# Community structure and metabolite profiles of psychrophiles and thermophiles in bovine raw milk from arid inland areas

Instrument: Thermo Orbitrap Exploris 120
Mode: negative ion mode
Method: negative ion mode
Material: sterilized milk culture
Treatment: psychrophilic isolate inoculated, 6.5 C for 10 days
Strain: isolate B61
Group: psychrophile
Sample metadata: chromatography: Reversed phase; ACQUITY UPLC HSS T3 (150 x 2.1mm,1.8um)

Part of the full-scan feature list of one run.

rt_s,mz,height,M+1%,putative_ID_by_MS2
52,171.981,2.5e5,-,
52,196.996,1.2e7,-,
52,196.000,6.2e6,-,
52,195.004,7.4e5,-,
52,212.970,3.4e6,3,
52,211.974,1.6e6,3,
52,492.916,5.4e5,-,
52,218.950,3.0e5,-,
53,558.888,1.1e6,-,
53,694.863,3.3e5,12,
53,452.923,2.3e6,9,
53,520.910,1.4e6,9,
53,182.046,6.8e5,8,
53,626.875,5.9e5,14,
53,530.893,2.8e5,12,
53,112.986,1.8e7,2,
53,288.953,1.8e6,5,
53,424.928,1.3e6,7,
53,490.900,1.1e6,-,
53,154.991,7.9e5,-,
53,220.966,7.5e5,4,
53,286.937,4.2e5,-,
53,598.880,2.3e5,-,
53,656.886,2.1e5,12,
54,248.961,6.5e6,5,
54,316.948,6.1e6,7,
54,384.935,3.7e6,8,
54,180.973,2.4e6,-,
54,356.940,1.6e6,7,
54,422.912,9.1e5,8,
54,354.925,7.9e5,-,
54,588.898,6.4e5,12,
54,536.884,2.5e5,-,
54,468.897,4.3e5,7,
54,574.861,2.9e5,12,
54,506.874,2.9e5,-,
54,440.902,2.4e5,-,
55,400.909,4.9e5,9,
55,372.914,2.9e5,-,
55,332.922,4.9e5,-,
55,264.935,2.5e5,-,
55,152.978,2.2e5,-,
55,128.960,2.5e5,-,
57,172.958,3.4e5,-,
60,116.929,3.7e5,-,
62,116.929,4.3e5,-,
65,116.929,5.1e5,-,
68,186.114,2.2e5,11,
72,116.929,7.6e5,-,
72,112.986,4.6e5,-,
73,116.929,7.8e5,-,
77,112.986,3.6e5,-,
78,116.929,8.7e5,-,
79,112.986,3.2e5,-,
81,116.929,9.5e5,-,
86,112.986,2.4e5,-,
87,112.986,2.4e5,-,
88,116.929,1.1e6,-,
90,116.929,1.1e6,-,
94,116.929,1.1e6,0,
96,116.929,1.2e6,-,
103,116.929,1.2e6,-,
104,272.884,6.8e5,-,
104,196.904,2.4e5,-,
105,173.046,2.6e6,8,C7H9O5-
105,198.033,1.1e6,12,C9H9ClNO2-
105,191.056,3.5e5,-,C7H11O6-
106,195.906,7.2e5,-,
106,192.912,2.4e5,-,
107,194.906,4.3e6,-,
108,116.929,1.2e6,1,
112,116.929,1.2e6,0,
119,116.929,1.1e6,-,
124,116.929,1.0e6,0,
126,116.929,1.0e6,-,
137,116.929,9.7e5,-,
142,116.929,9.3e5,-,
147,116.929,9.2e5,-,
151,116.929,9.1e5,-,
152,116.929,8.8e5,-,
157,116.929,8.7e5,-,
160,116.929,8.6e5,-,
167,116.929,8.3e5,-,
178,116.929,7.8e5,-,
185,116.929,7.2e5,-,
186,174.956,4.8e5,-,CH3O8S-
196,116.929,6.9e5,-,
199,116.929,7.0e5,-,
204,116.929,7.1e5,-,
206,116.929,7.2e5,-,
209,116.929,7.7e5,-,
212,116.929,7.5e5,-,
215,116.929,8.2e5,-,
217,116.929,8.2e5,-,
221,116.929,8.7e5,-,
226,116.929,9.3e5,-,
230,116.929,9.9e5,-,
232,116.929,1.0e6,-,
235,116.929,1.0e6,-,
236,116.929,1.1e6,-,
239,116.929,1.1e6,-,
239,355.224,4.9e5,17,
240,116.929,1.2e6,-,
244,259.955,3.8e5,4,
244,116.929,1.2e6,-,
252,116.929,1.6e6,-,
252,134.895,2.8e5,-,
252,165.020,2.2e5,-,C8H5O4-
254,242.177,7.1e5,15,C13H24NO3-
255,116.929,1.6e6,-,
257,116.929,1.6e6,-,
259,116.929,1.6e6,-,
263,116.929,1.3e6,-,
264,285.208,1.5e6,17,
267,116.929,1.1e6,1,
268,116.929,1.2e6,-,
269,287.045,4.1e5,-,
269,323.022,2.7e5,-,
270,333.050,4.8e5,18,
271,116.929,1.4e6,-,
271,251.096,4.2e5,12,
272,116.929,1.5e6,-,
273,138.020,2.2e5,5,
279,116.929,1.7e6,-,
282,116.929,2.0e6,-,
283,116.929,2.1e6,-,
283,236.106,3.5e5,15,
283,117.929,2.5e5,-,
283,221.155,2.3e5,17,
283,293.176,5.2e6,19,
283,393.102,5.6e5,26,
283,329.153,3.0e5,23,
283,311.223,2.7e5,19,C18H31O4-
283,356.172,2.3e5,22,
284,255.073,1.5e6,-,
288,308.993,4.1e5,-,
291,116.929,2.1e6,-,
291,100.934,2.1e5,-,
291,287.223,4.7e5,16,
293,283.068,5.5e5,11,
295,412.967,6.6e5,10,
295,368.977,3.2e5,9,
295,116.929,2.0e6,-,
298,357.041,6.3e5,22,
299,116.929,2.0e6,-,
301,116.929,2.1e6,-,
302,350.897,2.1e5,15,
304,282.208,2.8e5,15,
305,116.929,2.1e6,-,
305,285.117,2.8e5,18,
305,277.145,2.1e5,15,
306,437.198,2.5e5,31,C26H29O6-
307,399.051,3.3e5,27,
309,116.929,2.2e6,-,
309,239.129,6.4e5,13,C13H19O4-
313,116.929,2.3e6,-,
314,305.082,2.7e5,21,
315,117.929,2.9e5,-,
316,134.895,6.2e5,-,
317,387.287,3.0e5,22,
318,116.929,2.2e6,-,
320,272.971,3.7e5,-,
320,265.148,1.2e7,13,
320,297.153,2.7e6,16,
320,667.288,6.2e5,56,
320,625.240,4.1e5,50,
320,365.073,4.1e5,20,
320,294.832,2.5e5,26,
320,745.265,2.1e5,60,
321,338.198,3.4e5,21,
321,316.891,2.7e5,28,
321,221.122,6.4e5,8,
321,206.155,3.1e5,15,
323,116.929,2.3e6,-,
326,117.929,2.8e5,-,
329,239.060,3.6e6,-,
329,223.029,1.4e6,-,
329,240.059,4.9e5,8,
329,241.057,3.7e5,-,
330,397.058,2.6e5,-,
330,519.067,3.5e5,-,
330,117.929,2.4e5,-,
332,311.169,9.3e6,18,
332,411.094,5.4e5,25,
332,713.309,4.6e5,51,
332,216.854,4.8e5,-,
333,117.929,2.3e5,-,
334,309.175,8.7e6,15,
334,223.134,4.0e5,16,C13H19O3-
334,711.314,6.7e5,55,
334,409.100,2.5e5,28,
334,789.291,2.1e5,48,
335,116.929,1.9e6,-,
335,447.084,3.6e5,16,
335,405.090,2.5e5,-,
336,117.929,2.5e5,-,
336,269.213,4.7e5,18,
337,395.061,5.5e5,28,
338,529.058,2.5e5,31,
338,116.929,2.1e6,-,
